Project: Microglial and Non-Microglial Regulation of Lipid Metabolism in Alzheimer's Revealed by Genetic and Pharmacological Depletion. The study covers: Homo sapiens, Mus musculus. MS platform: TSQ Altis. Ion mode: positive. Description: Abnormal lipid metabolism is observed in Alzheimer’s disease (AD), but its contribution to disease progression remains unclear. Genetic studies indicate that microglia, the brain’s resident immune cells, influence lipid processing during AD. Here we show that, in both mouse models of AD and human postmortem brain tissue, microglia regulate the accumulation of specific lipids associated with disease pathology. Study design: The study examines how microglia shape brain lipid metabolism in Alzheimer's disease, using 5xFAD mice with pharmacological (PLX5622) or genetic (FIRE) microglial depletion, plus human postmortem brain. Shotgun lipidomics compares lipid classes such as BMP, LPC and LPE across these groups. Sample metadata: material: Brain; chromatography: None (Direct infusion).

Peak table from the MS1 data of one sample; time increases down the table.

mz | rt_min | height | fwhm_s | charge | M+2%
844.3 | 6.35 | 3.7e5 | 4 | 1 | -
907.7 | 6.35 | 3.6e5 | 11 | - | -
888.9 | 6.35 | 3.5e5 | 14 | - | -
701.9 | 6.35 | 3.4e5 | 30 | - | -
753.8 | 6.35 | 3.3e5 | 20 | - | -
686.9 | 6.35 | 2.7e5 | 7 | - | -
943.9 | 6.37 | 3.5e5 | 14 | - | -
945.7 | 6.37 | 3.4e5 | 18 | - | -
941.3 | 6.37 | 3.3e5 | 17 | - | -
722.8 | 6.37 | 3.2e5 | 6 | - | -
845.8 | 6.37 | 2.5e5 | 15 | - | -
883.8 | 6.37 | 1.7e5 | 5 | - | -
801.7 | 6.38 | 3.8e5 | 6 | - | -
926.9 | 6.38 | 3.7e5 | 37 | - | -
860.9 | 6.38 | 3.6e5 | 11 | - | -
664.5 | 6.38 | 3.5e5 | 16 | - | -
921.9 | 6.38 | 3.2e5 | 6 | - | -
925.9 | 6.38 | 3.1e5 | 12 | - | -
953.7 | 6.38 | 3.0e5 | 11 | - | -
676.4 | 6.38 | 3.0e5 | 15 | - | -
991.6 | 6.38 | 2.7e5 | 6 | - | -
855.8 | 6.38 | 2.3e5 | 8 | - | -
886.4 | 6.39 | 3.8e5 | 29 | - | -
667.3 | 6.39 | 3.7e5 | 70 | - | -
711.6 | 6.39 | 3.5e5 | 54 | - | -
890.0 | 6.39 | 3.1e5 | 7 | - | -
633.8 | 6.39 | 3.1e5 | 11 | - | -
961.1 | 6.39 | 3.1e5 | 7 | - | -
651.8 | 6.39 | 3.0e5 | 5 | - | -
672.2 | 6.39 | 2.7e5 | 10 | - | -
670.0 | 6.41 | 3.7e5 | 8 | - | -
932.8 | 6.41 | 3.4e5 | 26 | - | -
975.9 | 6.41 | 3.0e5 | 10 | - | -
696.0 | 6.41 | 2.5e5 | 8 | - | -
940.8 | 6.42 | 3.6e5 | 12 | - | -
668.8 | 6.42 | 3.6e5 | 23 | - | -
949.1 | 6.42 | 3.4e5 | 18 | - | -
987.4 | 6.42 | 3.4e5 | 50 | - | -
869.1 | 6.42 | 3.4e5 | 20 | - | -
898.9 | 6.42 | 3.4e5 | 9 | - | -
743.9 | 6.42 | 2.9e5 | 6 | - | -
772.0 | 6.42 | 2.7e5 | 4 | - | -
736.8 | 6.42 | 2.5e5 | 9 | - | -
749.5 | 6.43 | 3.6e5 | 26 | - | -
629.6 | 6.43 | 3.6e5 | 18 | - | -
719.5 | 6.43 | 3.2e5 | 26 | - | -
844.6 | 6.43 | 3.2e5 | 9 | - | -
968.8 | 6.43 | 3.0e5 | 5 | - | -
990.9 | 6.43 | 3.0e5 | 7 | - | -
993.6 | 6.43 | 2.9e5 | 16 | - | -
667.9 | 6.43 | 2.6e5 | 17 | - | -
859.8 | 6.45 | 3.7e5 | 18 | - | -
997.4 | 6.45 | 3.5e5 | 23 | - | -
708.9 | 6.45 | 3.4e5 | 6 | - | -
734.7 | 6.45 | 3.3e5 | 8 | - | -
720.2 | 6.45 | 3.1e5 | 38 | - | -
857.0 | 6.45 | 2.9e5 | 10 | - | -
714.9 | 6.45 | 2.6e5 | 3 | - | -
706.9 | 6.46 | 3.5e5 | 22 | - | -
911.0 | 6.46 | 3.5e5 | 8 | - | -
750.1 | 6.46 | 3.4e5 | 6 | - | -
664.1 | 6.46 | 3.4e5 | 4 | - | -
924.7 | 6.46 | 3.3e5 | 14 | - | -
689.4 | 6.46 | 3.2e5 | 14 | - | -
965.6 | 6.47 | 3.5e5 | 10 | - | -
913.9 | 6.47 | 3.4e5 | 16 | - | -
727.5 | 6.47 | 3.3e5 | 16 | - | -
662.1 | 6.47 | 3.2e5 | 33 | - | -
616.8 | 6.47 | 2.9e5 | 13 | - | -
772.9 | 6.47 | 2.5e5 | 9 | - | -
684.0 | 6.49 | 3.6e5 | 10 | - | -
888.0 | 6.49 | 3.6e5 | 24 | - | -
880.6 | 6.49 | 3.5e5 | 18 | - | -
959.7 | 6.49 | 2.8e5 | 19 | - | -
676.5 | 6.50 | 3.6e5 | 18 | - | -
691.1 | 6.50 | 3.6e5 | 18 | - | -
866.9 | 6.50 | 3.2e5 | 8 | - | -
703.9 | 6.50 | 2.9e5 | 25 | - | -
961.9 | 6.50 | 2.7e5 | 13 | - | -
626.3 | 6.51 | 3.5e5 | 42 | - | -
655.1 | 6.51 | 3.4e5 | 5 | - | -
987.8 | 6.51 | 3.1e5 | 15 | - | -
772.1 | 6.51 | 3.1e5 | 5 | - | -
925.8 | 6.51 | 2.9e5 | 6 | - | -
695.8 | 6.53 | 3.3e5 | 5 | - | -
709.8 | 6.53 | 3.2e5 | 18 | - | -
690.3 | 6.53 | 3.2e5 | 23 | - | -
702.5 | 6.54 | 3.7e5 | 49 | - | -
980.6 | 6.54 | 3.6e5 | 9 | - | -
962.3 | 6.54 | 3.5e5 | 12 | - | -
610.8 | 6.54 | 3.5e5 | 12 | - | -
657.9 | 6.54 | 3.3e5 | 13 | - | -
948.9 | 6.54 | 3.2e5 | 27 | - | -
665.9 | 6.54 | 3.1e5 | 17 | - | -
687.8 | 6.54 | 3.1e5 | 6 | - | -
999.0 | 6.54 | 2.8e5 | 14 | - | -
915.2 | 6.55 | 3.7e5 | 22 | - | -
682.3 | 6.55 | 3.6e5 | 7 | - | -
661.7 | 6.55 | 3.3e5 | 7 | - | -
652.0 | 6.55 | 3.1e5 | 15 | - | -
676.9 | 6.55 | 2.9e5 | 8 | - | -
727.1 | 6.57 | 3.5e5 | 18 | - | -
845.9 | 6.57 | 3.3e5 | 11 | - | -
933.7 | 6.57 | 3.3e5 | 14 | - | -
923.1 | 6.57 | 3.1e5 | 10 | - | -
986.4 | 6.58 | 3.6e5 | 27 | - | -
908.0 | 6.58 | 3.5e5 | 6 | - | -
994.8 | 6.58 | 3.5e5 | 14 | - | -
760.9 | 6.58 | 2.9e5 | 16 | - | -
924.0 | 6.59 | 3.5e5 | 10 | - | -
898.8 | 6.59 | 3.5e5 | 11 | - | -
961.4 | 6.59 | 3.4e5 | 25 | - | -
873.1 | 6.59 | 3.4e5 | 10 | - | -
953.1 | 6.59 | 3.4e5 | 10 | - | -
624.0 | 6.59 | 3.3e5 | 24 | - | -
757.8 | 6.59 | 3.2e5 | 6 | - | -
903.7 | 6.61 | 1.9e5 | 6 | - | -
634.3 | 6.62 | 3.8e5 | 49 | - | -
947.9 | 6.62 | 3.7e5 | 5 | 1 | -
876.2 | 6.62 | 3.5e5 | 3 | - | -
713.8 | 6.62 | 3.4e5 | 9 | - | -
716.9 | 6.62 | 3.0e5 | 21 | - | -
976.8 | 6.62 | 3.0e5 | 17 | - | -
605.6 | 6.63 | 3.6e5 | 18 | - | -
622.3 | 6.63 | 3.4e5 | 17 | - | -
631.8 | 6.63 | 2.8e5 | 17 | - | -
644.6 | 6.63 | 2.4e5 | 6 | - | -
746.4 | 6.65 | 3.8e5 | 20 | - | -
621.3 | 6.65 | 3.6e5 | 10 | - | -
696.3 | 6.65 | 3.6e5 | 4 | - | -
905.9 | 6.65 | 3.6e5 | 6 | - | -
670.9 | 6.65 | 3.3e5 | 10 | - | -
917.7 | 6.65 | 3.3e5 | 7 | - | -
727.6 | 6.65 | 3.2e5 | 6 | - | -
919.8 | 6.65 | 3.1e5 | 10 | - | -
719.7 | 6.65 | 2.8e5 | 10 | - | -
701.9 | 6.65 | 2.7e5 | 8 | - | -
785.9 | 6.66 | 3.7e5 | 9 | - | -
802.1 | 6.66 | 3.7e5 | 3 | - | -
635.9 | 6.66 | 3.5e5 | 25 | - | -
905.0 | 6.66 | 3.3e5 | 10 | - | -
868.9 | 6.66 | 3.0e5 | 24 | - | -
975.1 | 6.66 | 2.9e5 | 4 | - | -
991.7 | 6.66 | 2.7e5 | 14 | - | -
969.9 | 6.67 | 3.4e5 | 13 | - | -
695.7 | 6.67 | 3.0e5 | 5 | - | -
759.9 | 6.69 | 3.3e5 | 16 | - | -
672.0 | 6.69 | 3.0e5 | 17 | - | -
961.9 | 6.70 | 3.7e5 | 11 | - | -
892.9 | 6.70 | 3.5e5 | 15 | - | -
960.0 | 6.70 | 3.1e5 | 7 | - | -
884.4 | 6.71 | 3.7e5 | 14 | - | -
730.0 | 6.71 | 3.2e5 | 6 | - | -
986.2 | 6.71 | 3.2e5 | 8 | - | -
965.7 | 6.73 | 3.4e5 | 14 | 1 | -
865.9 | 6.73 | 3.2e5 | 10 | - | -
611.9 | 6.73 | 3.1e5 | 16 | - | -
861.5 | 6.74 | 3.7e5 | 5 | - | -
873.7 | 6.74 | 3.7e5 | 19 | - | -
998.6 | 6.74 | 3.7e5 | 22 | - | -
709.6 | 6.74 | 3.6e5 | 7 | - | -
946.8 | 6.74 | 3.3e5 | 11 | - | -
997.6 | 6.74 | 3.2e5 | 4 | - | -
870.9 | 6.74 | 2.7e5 | 9 | - | -
646.6 | 6.75 | 3.4e5 | 24 | - | -
970.7 | 6.75 | 3.2e5 | 14 | - | -
875.8 | 6.75 | 3.2e5 | 8 | - | -
707.0 | 6.75 | 3.1e5 | 8 | - | -
838.9 | 6.77 | 3.7e5 | 10 | - | -
638.7 | 6.77 | 3.5e5 | 19 | - | -
981.7 | 6.77 | 3.2e5 | 6 | - | -
679.0 | 6.77 | 3.0e5 | 6 | - | -
634.1 | 6.77 | 2.8e5 | 23 | - | -
617.6 | 6.77 | 2.4e5 | 14 | - | -
667.6 | 6.78 | 3.2e5 | 19 | - | -
703.1 | 6.78 | 3.1e5 | 12 | - | -
997.2 | 6.78 | 2.6e5 | 9 | - | -
633.5 | 6.79 | 3.6e5 | 18 | - | -
998.1 | 6.79 | 3.6e5 | 6 | - | -
661.6 | 6.79 | 3.4e5 | 8 | - | -
705.8 | 6.79 | 3.4e5 | 30 | - | -
969.7 | 6.79 | 3.2e5 | 3 | - | -
943.1 | 6.79 | 3.0e5 | 13 | - | -
731.4 | 6.81 | 3.7e5 | 33 | - | -
912.1 | 6.81 | 3.4e5 | 17 | - | -
905.7 | 6.81 | 3.0e5 | 13 | - | -
977.9 | 6.81 | 3.0e5 | 14 | - | -
620.0 | 6.81 | 2.5e5 | 6 | - | -
604.0 | 6.81 | 2.2e5 | 6 | - | -
707.8 | 6.81 | 2.0e5 | 6 | - | -
873.3 | 6.82 | 3.7e5 | 9 | - | -
888.7 | 6.82 | 3.6e5 | 10 | - | -
668.5 | 6.82 | 3.6e5 | 16 | - | -
985.9 | 6.82 | 3.2e5 | 8 | - | -
891.7 | 6.82 | 3.2e5 | 14 | - | -
602.7 | 6.83 | 3.5e5 | 12 | - | -
660.1 | 6.83 | 3.4e5 | 30 | - | -
880.1 | 6.83 | 3.3e5 | 10 | - | -
606.6 | 6.83 | 3.3e5 | 10 | - | -
931.1 | 6.85 | 3.4e5 | 16 | - | -
743.8 | 6.85 | 3.3e5 | 12 | - | -
724.8 | 6.85 | 3.2e5 | 17 | - | -
842.8 | 6.85 | 2.5e5 | 10 | - | -
944.7 | 6.86 | 3.7e5 | 5 | 1 | -
627.0 | 6.86 | 3.6e5 | 9 | - | -
982.6 | 6.86 | 3.5e5 | 8 | - | -
717.1 | 6.86 | 3.1e5 | 6 | - | -
714.3 | 6.86 | 2.9e5 | 10 | - | -
629.4 | 6.87 | 3.5e5 | 22 | - | -
882.8 | 6.87 | 3.4e5 | 4 | - | -
715.1 | 6.87 | 3.0e5 | 17 | - | -
710.1 | 6.87 | 2.8e5 | 3 | - | -
881.9 | 6.87 | 2.5e5 | 6 | - | -
803.8 | 6.89 | 3.6e5 | 7 | - | -
674.3 | 6.89 | 3.5e5 | 24 | - | -
961.6 | 6.89 | 3.5e5 | 11 | - | -
904.9 | 6.89 | 3.2e5 | 9 | - | -
696.7 | 6.89 | 3.1e5 | 5 | - | -
665.6 | 6.89 | 3.0e5 | 13 | - | -
915.6 | 6.90 | 3.8e5 | 19 | - | -
893.1 | 6.90 | 3.7e5 | 6 | - | -
923.0 | 6.91 | 3.3e5 | 12 | - | -
906.2 | 6.94 | 3.3e5 | 6 | - | -
